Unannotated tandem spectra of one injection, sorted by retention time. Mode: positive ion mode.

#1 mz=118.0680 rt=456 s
<productMz>76.9223 94.9341 96.9276 105.0411 112.9344 115.9452 118.0652</productMz>
<int>8 12 10 9 10 10 100</int>

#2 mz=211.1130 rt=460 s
<productMz>86.0830 150.0904 151.0393 153.0394 166.0994 168.0535 183.1201 195.0718 196.0741 211.1107</productMz>
<int>28 10 5 6 5 12 4 6 6 100</int>

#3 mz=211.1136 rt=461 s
<productMz>86.0853 87.0859 150.0482 153.0548 165.0684 168.0513 169.0922 183.1243 195.0665 211.1118</productMz>
<int>14 6 5 5 7 5 8 13 8 100</int>

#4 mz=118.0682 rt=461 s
<productMz>76.9216 104.9247 105.9304 105.9957 118.0696</productMz>
<int>13 8 7 8 100</int>

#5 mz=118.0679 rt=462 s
<productMz>94.9287 95.9278 104.9210 112.9400 115.9475 118.0674</productMz>
<int>8 5 7 6 4 100</int>

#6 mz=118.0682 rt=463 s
<productMz>76.9213 78.0014 92.9305 94.9313 118.0695</productMz>
<int>10 4 6 12 100</int>

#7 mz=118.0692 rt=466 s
<productMz>75.9112 76.9215 94.9301 118.0686</productMz>
<int>4 21 6 100</int>

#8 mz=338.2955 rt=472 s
<productMz>81.0579 86.0469 95.0695 121.0924 128.0905 135.0947 212.1754 225.1920 321.2706 338.2959</productMz>
<int>14 10 10 11 10 10 10 10 34 100</int>

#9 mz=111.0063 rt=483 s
<productMz>86.9916 87.9932 88.9902 89.1211 96.9970 97.9958 100.0021 106.0015 106.9991 109.0070</productMz>
<int>5 61 8 4 100 31 12 87 15 11</int>

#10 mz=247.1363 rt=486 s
<productMz>80.9392 83.0536 97.0609 124.0714 125.0750 148.0652 166.0994 189.0918 205.1018 206.1153</productMz>
<int>8 8 8 100 9 16 8 16 10 8</int>

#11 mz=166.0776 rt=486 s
<productMz>120.0649 121.0590 124.0715 125.0587 138.0529 139.0716 148.0702 149.0472 150.0598 166.0766</productMz>
<int>4 4 65 16 3 4 7 5 4 100</int>

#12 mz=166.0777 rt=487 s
<productMz>84.0311 122.0682 123.0672 124.0713 125.0748 166.0773</productMz>
<int>5 4 7 100 6 97</int>

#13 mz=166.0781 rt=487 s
<productMz>84.0336 107.0598 120.0673 122.0782 124.0722 125.0495 125.0702 148.0706 149.0569 166.0784</productMz>
<int>7 7 10 6 79 7 10 7 9 100</int>

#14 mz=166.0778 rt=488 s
<productMz>83.0470 109.0498 124.0733 149.0473 151.0332 166.0768</productMz>
<int>6 4 77 6 3 100</int>

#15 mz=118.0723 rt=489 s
<productMz>94.9334 104.9279 118.0734</productMz>
<int>6 7 100</int>

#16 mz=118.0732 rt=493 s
<productMz>76.9226 118.0725</productMz>
<int>6 100</int>

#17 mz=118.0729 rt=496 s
<productMz>76.9243 94.9250 118.0739</productMz>
<int>10 7 100</int>

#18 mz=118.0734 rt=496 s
<productMz>88.0634 94.9369 96.9979 118.0735</productMz>
<int>7 7 8 100</int>

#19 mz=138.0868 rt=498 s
<productMz>80.9389 86.9289 95.0502 120.0321 121.0554</productMz>
<int>44 42 26 63 100</int>

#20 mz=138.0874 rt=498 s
<productMz>80.9298 97.0657 119.9409 121.0661 138.0888</productMz>
<int>7 7 10 10 100</int>

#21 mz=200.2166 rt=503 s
<productMz>117.9881 129.0591 133.0663 145.0624 159.0693 161.9420 165.9557 182.0943 185.0564 200.2172</productMz>
<int>8 7 7 7 8 6 5 7 8 100</int>

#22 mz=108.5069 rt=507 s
<productMz>99.5079 101.3519 108.5061</productMz>
<int>100 45 65</int>

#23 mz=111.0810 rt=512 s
<productMz>77.9903 87.9957 88.0377 94.0322 97.0005 97.1031 97.9992 106.0049 107.0049 111.0807</productMz>
<int>5 32 7 6 91 6 23 100 12 56</int>

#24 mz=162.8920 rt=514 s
<productMz>107.0505 119.9630 121.0247 122.0783 124.0827 129.9546 133.9599 134.9554 143.9394 147.0843</productMz>
<int>35 38 41 32 100 45 45 58 32 35</int>

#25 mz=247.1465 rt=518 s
<productMz>107.9580 124.0778 148.0753 165.1053 189.0986 199.9722 206.1200 217.8703 231.1226 245.2506</productMz>
<int>17 100 16 11 9 11 8 8 7 7</int>

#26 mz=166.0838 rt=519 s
<productMz>80.9386 83.0546 84.0378 107.0524 120.0673 121.0666 124.0764 125.0768 148.0761 166.0831</productMz>
<int>6 7 7 8 10 7 100 9 12 82</int>

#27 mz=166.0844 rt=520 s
<productMz>83.0540 84.0370 123.0751 124.0763 125.0595 125.0924 126.0056 148.0720 158.8355 166.0846</productMz>
<int>7 11 5 83 9 5 4 17 5 100</int>

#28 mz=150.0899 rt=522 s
<productMz>107.0746 109.0680 110.0619 122.0842 133.9639 134.0516 135.0907 150.0892</productMz>
<int>5 14 8 12 14 7 12 100</int>

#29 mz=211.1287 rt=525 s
<productMz>85.0550 86.0846 99.0744 110.0636 150.0983 151.0513 154.0615 158.0189 168.0632 211.1300</productMz>
<int>9 6 6 6 10 6 5 8 11 100</int>

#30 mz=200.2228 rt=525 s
<productMz>86.0898 102.9404 135.9588 140.9883 156.9473 158.1396 159.0778 160.0737 178.9705 200.2242</productMz>
<int>8 9 11 8 6 10 11 10 9 100</int>

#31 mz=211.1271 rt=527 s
<productMz>83.0521 86.0911 95.0711 120.0594 126.0834 151.1110 168.0618 175.0741 183.1343 211.1254</productMz>
<int>14 25 13 14 16 15 38 16 15 100</int>

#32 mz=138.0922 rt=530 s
<productMz>79.0161 81.0270 95.0515 96.0667 98.0706 120.0320 121.0575 138.0930</productMz>
<int>10 12 18 14 10 13 25 100</int>

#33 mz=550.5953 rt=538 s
<productMz>80.9420 153.0581 296.3097 298.3281 299.3284 362.9386 493.0563 534.0280 547.3137 550.5941</productMz>
<int>2 1 1 13 2 1 1 1 1 100</int>

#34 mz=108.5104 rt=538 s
<productMz>93.0371 97.0016</productMz>
<int>44 100</int>

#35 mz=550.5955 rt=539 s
<productMz>80.9437 124.0836 226.9396 249.1340 296.3208 298.3262 299.3334 417.0379 547.3992 550.5945</productMz>
<int>1 1 1 1 1 11 2 1 1 100</int>

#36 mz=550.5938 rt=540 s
<productMz>80.9422 296.3115 297.3191 298.3300 299.3249 300.3471 344.7498 372.8132 548.4489 550.5952</productMz>
<int>1 1 1 10 2 1 1 1 1 100</int>

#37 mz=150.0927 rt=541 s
<productMz>108.8954 110.0814 116.9637 119.1513 150.0936</productMz>
<int>10 18 19 8 100</int>

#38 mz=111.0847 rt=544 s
<productMz>79.9931 87.9974 88.9970 97.0038 98.0029 105.9945 106.0094 107.0064 111.0852</productMz>
<int>5 2 6 27 7 11 30 6 100</int>

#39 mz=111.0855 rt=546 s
<productMz>88.0010 97.0039 106.0092 107.0026 109.0143 111.0846</productMz>
<int>16 51 67 9 4 100</int>

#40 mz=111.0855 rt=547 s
<productMz>83.0498 87.9995 91.0033 97.0049 98.0014 99.9981 106.0084 107.0103 111.0855</productMz>
<int>6 27 4 35 8 4 30 5 100</int>

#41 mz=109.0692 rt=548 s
<productMz>83.0513 97.0034 106.0130 109.0710</productMz>
<int>6 15 6 100</int>

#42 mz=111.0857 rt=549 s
<productMz>87.8653 87.9981 89.9953 96.0634 97.0045 98.0020 106.0087 107.0033 111.0858</productMz>
<int>3 10 6 6 27 18 34 16 100</int>

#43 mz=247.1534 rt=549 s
<productMz>106.0473 120.0937 124.0797 148.0710 162.0194 165.1019 187.0796 189.1070 206.1301 221.1767</productMz>
<int>5 5 100 7 5 9 4 8 13 4</int>

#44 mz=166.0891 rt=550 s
<productMz>107.0511 124.0801 125.0841 139.1048 148.0785 166.0896</productMz>
<int>5 96 14 4 14 100</int>

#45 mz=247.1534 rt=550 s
<productMz>80.9448 107.0555 124.0788 125.0877 135.9517 143.0529 148.0859 149.0811 206.1310 233.1056</productMz>
<int>13 15 100 13 7 6 9 6 14 7</int>

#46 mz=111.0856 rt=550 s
<productMz>87.9985 97.0048 105.9917 106.0088 107.0078 111.0847</productMz>
<int>22 27 11 10 7 100</int>

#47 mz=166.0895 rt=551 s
<productMz>84.0400 121.0789 124.0817 125.0795 126.0627 139.1158 149.0760 166.0894</productMz>
<int>8 4 75 9 3 5 5 100</int>

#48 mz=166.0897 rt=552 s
<productMz>83.0620 124.0805 125.0781 148.0777 149.0731 166.0898</productMz>
<int>5 97 17 9 9 100</int>

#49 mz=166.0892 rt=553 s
<productMz>82.9325 83.0557 84.0406 107.0547 123.0808 124.0798 125.0668 166.0893</productMz>
<int>6 5 8 6 7 100 12 99</int>

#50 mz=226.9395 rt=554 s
<productMz>82.9383 83.0809 90.9706 116.9666 143.9541 150.9491 158.9496 161.9620 184.1958 195.0606</productMz>
<int>12 23 100 28 12 12 13 38 19 15</int>

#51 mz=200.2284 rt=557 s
<productMz>100.0383 141.1431 165.9534 173.0956 173.1568 183.0822 184.1058 196.9589</productMz>
<int>77 42 55 100 77 58 58 71</int>

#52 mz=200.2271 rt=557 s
<productMz>83.0817 84.0869 93.0602 133.9654 171.0897 183.0836 184.0847 185.0865 200.2280</productMz>
<int>11 8 7 8 7 10 9 9 100</int>

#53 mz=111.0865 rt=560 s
<productMz>79.9933 87.9969 97.0001 98.0016 102.9509 106.0084 111.0876</productMz>
<int>8 6 5 5 4 36 100</int>

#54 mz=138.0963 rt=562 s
<productMz>91.0567 97.0730 104.9484 107.0316 112.0427 122.0645 122.0780 125.0414 138.0962</productMz>
<int>6 7 4 10 5 3 5 5 100</int>

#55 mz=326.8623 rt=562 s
<productMz>90.9735 158.9520 190.8929 230.1180 240.8649 256.2040 263.8833 267.1666 279.9014 325.3098</productMz>
<int>100 22 11 14 21 15 20 13 22 12</int>

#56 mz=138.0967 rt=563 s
<productMz>95.0516 96.0427 98.0584 110.0775 110.0900 111.0875 118.9683 119.0581 121.0602 138.0973</productMz>
<int>9 8 7 7 6 10 7 16 18 100</int>

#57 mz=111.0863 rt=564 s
<productMz>87.9987 93.0384 97.0053 98.0021 106.0091 106.0385 109.0166 111.0868</productMz>
<int>15 3 13 11 16 4 5 100</int>

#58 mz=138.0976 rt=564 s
<productMz>80.9445 120.0757 121.0569 122.0707 123.0630 138.0984</productMz>
<int>8 7 4 7 7 100</int>

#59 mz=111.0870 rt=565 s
<productMz>88.0020 97.0027 106.0092 107.0073 111.0871</productMz>
<int>9 9 12 5 100</int>

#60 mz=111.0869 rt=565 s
<productMz>87.9989 97.0072 106.0118 111.0865</productMz>
<int>7 29 23 100</int>

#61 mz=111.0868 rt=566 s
<productMz>88.0057 96.0648 97.0060 98.0029 106.0110 111.0868</productMz>
<int>7 3 8 6 19 100</int>

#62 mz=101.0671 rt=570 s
<productMz>100.8945 101.0657 101.1051 101.3661</productMz>
<int>6 100 13 4</int>

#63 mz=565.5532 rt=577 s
<productMz>281.2906 282.2730 283.2753 299.2990 309.3177 310.3035 311.3036 327.3307 328.3315 565.5552</productMz>
<int>24 100 27 45 36 86 14 36 22 88</int>

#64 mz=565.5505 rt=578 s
<productMz>281.2908 282.2717 283.2767 299.2985 309.3210 310.3022 311.3038 327.3286 328.3394 565.5507</productMz>
<int>26 79 18 51 25 100 19 33 13 61</int>

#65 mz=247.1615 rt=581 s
<productMz>80.9479 83.0559 124.0593 124.0834 125.0867 132.0313 148.0854 162.1011 204.1405 247.1623</productMz>
<int>8 6 6 100 12 6 7 6 6 12</int>

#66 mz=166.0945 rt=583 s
<productMz>84.0425 124.0831 125.0734 148.0822 149.0835 166.0944</productMz>
<int>4 100 10 6 6 82</int>

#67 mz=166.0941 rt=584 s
<productMz>83.0539 124.0844 125.0730 166.0950</productMz>
<int>5 100 9 96</int>

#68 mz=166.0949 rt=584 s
<productMz>96.0763 121.0767 124.0616 124.0856 125.0727 125.0879 138.1205 148.0877 149.0807 166.0958</productMz>
<int>4 8 5 100 14 17 5 11 5 100</int>

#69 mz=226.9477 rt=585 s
<productMz>90.9742 128.9646 154.0653 161.9657 167.1820 180.9882 183.0950 184.2059 210.0910 212.0413</productMz>
<int>100 9 11 14 15 15 11 22 11 11</int>

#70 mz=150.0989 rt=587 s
<productMz>80.9468 95.0578 110.0687 116.9701 124.0835 133.0856 135.0715 150.1024</productMz>
<int>11 5 8 12 11 8 10 100</int>

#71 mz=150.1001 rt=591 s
<productMz>80.9461 108.0663 109.0373 110.0749 110.0886 126.9680 133.0727 134.0709 148.0818 150.0990</productMz>
<int>14 8 9 10 8 9 14 10 9 100</int>

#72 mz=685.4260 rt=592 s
<productMz>247.8206 328.0787 332.0520 383.1437 384.1459 438.2949 497.2542 552.3433 665.4487 685.4291</productMz>
<int>1 1 1 1 1 1 1 2 1 100</int>

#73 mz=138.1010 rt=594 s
<productMz>79.0526 80.9489 94.0563 96.0543 97.0718 98.0832 107.0710 120.0708 122.0803 138.1029</productMz>
<int>4 3 3 7 6 5 3 4 3 100</int>

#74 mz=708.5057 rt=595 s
<productMz>327.0742 439.2007 495.2623 496.2659 551.3214 607.3834 663.4496 664.4531 706.1398 706.4784</productMz>
<int>15 20 37 10 13 24 100 46 12 19</int>

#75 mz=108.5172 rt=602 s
<productMz>86.0053 87.0044 88.0039 93.9508 96.0103 97.0083 97.1093 98.0124 98.9465 106.0146</productMz>
<int>21 61 68 15 54 54 18 16 19 100</int>

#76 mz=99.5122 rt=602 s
<productMz>88.0039 89.0038 97.0092 98.0073</productMz>
<int>41 5 100 10</int>

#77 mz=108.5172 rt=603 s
<productMz>78.0015 86.0076 87.0043 88.0033 89.0013 96.0091 97.0100 98.0137 105.0138 106.0138</productMz>
<int>6 14 68 16 6 100 29 14 37 30</int>

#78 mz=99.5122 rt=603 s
<productMz>78.9998 87.0043 88.0030 96.0077 97.0091 98.0084</productMz>
<int>5 7 23 8 100 10</int>

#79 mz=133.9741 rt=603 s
<productMz>74.9378 84.9599 89.0042 93.9546 102.9694 110.9585 111.0153 115.9646 118.9654 133.9748</productMz>
<int>31 26 11 14 17 18 12 100 14 80</int>

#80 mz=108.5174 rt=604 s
<productMz>86.0072 87.0042 96.0084 97.0100 105.0156 106.0154 107.0144</productMz>
<int>10 58 100 6 11 9 4</int>

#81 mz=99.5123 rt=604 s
<productMz>78.9990 87.0049 88.0051 88.0244 96.0085 97.0099 98.0066</productMz>
<int>6 29 17 4 24 100 6</int>

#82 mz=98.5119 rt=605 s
<productMz>77.9998 87.0045 88.0062 90.9459 95.0139 96.0089 97.0090</productMz>
<int>9 99 6 4 9 100 38</int>

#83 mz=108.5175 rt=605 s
<productMz>77.9982 86.0072 87.0043 90.9439 96.0096 97.0114 99.9490 105.0165</productMz>
<int>16 10 81 5 100 6 6 11</int>

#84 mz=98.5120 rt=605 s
<productMz>86.0068 87.0044 88.0056 95.0125 96.0092 97.0094</productMz>
<int>6 71 8 6 100 10</int>

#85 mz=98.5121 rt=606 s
<productMz>87.0042 90.9481 96.0094 97.0099</productMz>
<int>79 6 100 7</int>

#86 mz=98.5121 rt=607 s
<productMz>87.0045 96.0096</productMz>
<int>76 100</int>

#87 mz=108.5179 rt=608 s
<productMz>86.0065 87.0046 95.0126 96.0092 105.0144</productMz>
<int>12 70 6 100 8</int>

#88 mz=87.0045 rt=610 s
<productMz>85.5195 86.0070 86.1049 87.0061</productMz>
<int>11 100 5 41</int>

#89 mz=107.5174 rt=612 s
<productMz>77.0050 78.0002 86.0064 87.0046 89.9366 95.0106 96.0106 97.0294 104.0187 105.0152</productMz>
<int>12 10 45 45 7 100 52 7 39 8</int>

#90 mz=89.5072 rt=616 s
<productMz>77.9991 86.0070 87.0040</productMz>
<int>6 4 100</int>

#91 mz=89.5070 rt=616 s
<productMz>77.9984 86.0063 87.0041</productMz>
<int>4 4 100</int>

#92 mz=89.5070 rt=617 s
<productMz>77.9984 86.0065 87.0040</productMz>
<int>6 5 100</int>

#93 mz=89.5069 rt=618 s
<productMz>77.9995 87.0041</productMz>
<int>7 100</int>

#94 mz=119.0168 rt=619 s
<productMz>89.9617 94.0133 94.9434 96.0088 98.0204 101.9450 105.0137 106.0320 107.0251 113.9631</productMz>
<int>18 9 14 100 9 12 50 9 12 91</int>

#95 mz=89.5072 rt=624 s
<productMz>77.9977 87.0041</productMz>
<int>5 100</int>

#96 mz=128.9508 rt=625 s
<productMz>78.9967 87.0534 90.9462 97.0284 111.0792 112.0451 116.9389 119.0136 125.9587 128.9517</productMz>
<int>11 8 8 14 6 8 11 15 22 100</int>

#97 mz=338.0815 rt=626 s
<productMz>86.1004 143.0406 167.1201 169.0174 271.0594 288.8777 313.0724 315.0002 315.0627 316.0679</productMz>
<int>11 11 31 12 20 12 13 13 100 20</int>

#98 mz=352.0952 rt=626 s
<productMz>137.9873 254.0004 267.0439 283.0710 285.0904 305.1043 319.9385 327.1065 329.0778 330.1014</productMz>
<int>13 14 15 23 26 16 18 23 100 21</int>

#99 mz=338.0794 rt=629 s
<productMz>119.9515 208.8394 208.9960 220.9238 246.0180 271.8508 315.0640 317.0766 331.1151 335.1097</productMz>
<int>16 16 11 16 14 12 100 19 14 13</int>

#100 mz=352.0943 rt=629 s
<productMz>115.9405 116.9620 145.9670 199.0220 258.9938 278.9761 329.0835 330.0795 331.1180 331.8573</productMz>
<int>13 17 13 13 12 13 100 14 14 13</int>

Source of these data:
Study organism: Escherichia coli
Instrument: maXis 4G
Preparation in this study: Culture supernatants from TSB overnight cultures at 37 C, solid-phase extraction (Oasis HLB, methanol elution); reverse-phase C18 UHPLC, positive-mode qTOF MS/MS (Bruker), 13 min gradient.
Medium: tryptic soy broth
Extract: solid-phase extraction, methanol eluate
Material: culture supernatant
Study: AMG Bloom Attack
MassIVE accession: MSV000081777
